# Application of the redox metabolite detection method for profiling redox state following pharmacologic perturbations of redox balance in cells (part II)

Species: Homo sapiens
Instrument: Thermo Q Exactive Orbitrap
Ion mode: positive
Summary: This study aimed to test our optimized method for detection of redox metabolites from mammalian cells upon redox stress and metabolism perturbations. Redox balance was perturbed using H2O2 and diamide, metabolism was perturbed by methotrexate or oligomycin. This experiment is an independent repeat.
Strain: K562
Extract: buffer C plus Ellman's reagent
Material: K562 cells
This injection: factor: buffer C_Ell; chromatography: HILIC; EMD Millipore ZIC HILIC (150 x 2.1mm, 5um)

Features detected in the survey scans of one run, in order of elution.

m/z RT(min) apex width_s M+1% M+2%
228.195 8.47 2.3e5 80 - -
252.144 8.47 1.9e5 17 - -
294.117 8.47 1.8e5 15 - -
164.091 8.47 1.7e5 17 - -
346.124 8.47 1.6e5 13 - -
174.076 8.47 1.5e5 11 - -
181.033 8.47 1.5e5 11 - -
123.055 8.47 1.4e5 78 - -
208.169 8.47 1.4e5 76 - -
391.283 8.47 1.3e5 30 - -
142.086 8.47 1.2e5 9 - -
314.084 8.51 9.5e5 15 - -
209.077 8.51 9.0e5 13 - -
156.029 8.51 8.9e5 11 - -
191.102 8.51 8.5e5 13 - -
102.055 8.51 7.4e5 9 - -
178.071 8.51 7.0e5 13 - -
147.029 8.51 5.8e5 9 - -
563.110 8.51 5.5e5 13 24 -
219.097 8.51 5.3e5 15 - -
144.029 8.51 5.2e5 13 - -
337.160 8.51 4.9e5 13 - -
111.008 8.51 3.8e5 13 - -
302.070 8.51 3.8e5 9 - -
299.134 8.51 3.4e5 13 - -
223.081 8.51 3.3e5 9 - -
442.059 8.51 3.3e5 11 - -
159.051 8.51 3.2e5 9 - -
111.044 8.51 3.2e5 11 - -
88.076 8.51 2.7e5 34 - -
215.016 8.51 2.6e5 9 - -
212.103 8.51 2.6e5 9 - -
161.096 8.51 2.5e5 24 - -
128.034 8.51 2.3e5 11 - -
397.978 8.51 2.3e5 15 - -
414.005 8.51 2.3e5 9 - -
129.018 8.51 2.3e5 9 - -
196.081 8.51 1.8e5 9 - -
384.950 8.51 1.8e5 9 - -
788.612 8.51 1.6e5 19 - -
